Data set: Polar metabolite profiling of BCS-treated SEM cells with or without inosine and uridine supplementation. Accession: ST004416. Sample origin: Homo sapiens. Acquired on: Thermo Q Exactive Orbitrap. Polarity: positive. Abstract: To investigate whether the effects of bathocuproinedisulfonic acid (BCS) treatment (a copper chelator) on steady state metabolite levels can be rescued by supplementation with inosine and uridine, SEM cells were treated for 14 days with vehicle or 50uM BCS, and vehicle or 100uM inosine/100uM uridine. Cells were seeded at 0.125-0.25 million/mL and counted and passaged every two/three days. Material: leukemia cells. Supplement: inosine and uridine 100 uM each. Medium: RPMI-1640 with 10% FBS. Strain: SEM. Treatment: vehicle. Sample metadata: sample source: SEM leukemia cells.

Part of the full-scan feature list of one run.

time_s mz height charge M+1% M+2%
896 160.076 9.2e4 - - -
900 711.935 8.0e4 - - -
900 714.559 5.0e4 - - -
903 147.076 1.2e5 - - -
903 705.938 6.0e4 - - -
904 712.151 6.2e4 - - -
906 450.930 1.1e5 - - -
908 456.938 1.0e5 - - -
909 430.000 2.9e5 1 14 -
909 434.956 1.5e5 - - -
909 710.649 5.4e4 - - -
909 230.027 4.5e4 - - -
910 554.905 5.3e4 - - -
915 712.362 4.9e4 - - -
915 152.057 4.7e4 - - -
919 104.071 3.8e5 - - -
919 310.110 4.8e4 - - -
920 712.077 5.8e4 - - -
921 621.067 6.5e4 - - -
930 116.045 9.2e4 - - -
930 134.056 7.8e4 - - -
931 705.938 4.6e4 - - -
931 206.114 4.6e4 - - -
932 706.082 5.1e4 - - -
936 304.899 5.1e4 - - -
938 798.997 1.1e5 1 35 -
938 234.061 4.7e4 - - -
941 827.922 9.6e4 - - -
941 172.116 5.8e4 - - -
944 617.822 7.2e4 - - -
944 706.225 6.1e4 - - -
946 712.219 6.6e4 - - -
947 621.318 1.3e5 - - -
947 706.082 5.0e4 - - -
955 712.078 6.2e4 - - -
961 710.649 6.3e4 - - -
963 706.368 4.8e4 - - -
963 138.076 4.7e4 - - -
965 176.103 3.7e5 - - -
965 712.362 5.7e4 - - -
971 162.087 4.8e4 - - -
974 180.894 6.9e4 - - -
976 232.093 4.9e4 - - -
980 621.067 4.6e4 - - -
982 224.979 6.8e4 - - -
982 993.506 5.6e4 - - -
983 232.043 1.0e5 - - -
983 712.078 6.0e4 - - -
983 244.023 5.1e4 - - -
984 712.363 4.9e4 - - -
986 365.105 7.6e4 - - -
986 322.910 5.7e4 - - -
987 119.086 2.3e5 - - -
987 705.938 4.7e4 - - -
987 452.880 4.5e4 - - -
989 375.937 8.2e4 - - -
989 396.915 6.3e4 - - -
993 311.945 4.7e4 - - -
993 706.081 4.6e4 - - -
997 164.103 5.6e5 - - -
999 378.900 4.6e4 - - -
1002 351.937 8.9e4 - - -
1002 261.121 5.9e4 - - -
1004 256.983 4.7e4 - - -
1005 163.071 6.4e5 - - -
1008 274.994 5.3e4 - - -
1009 280.983 4.5e4 - - -
1013 223.945 5.8e4 - - -
1017 712.220 4.6e4 - - -
1033 374.903 1.3e5 - - -
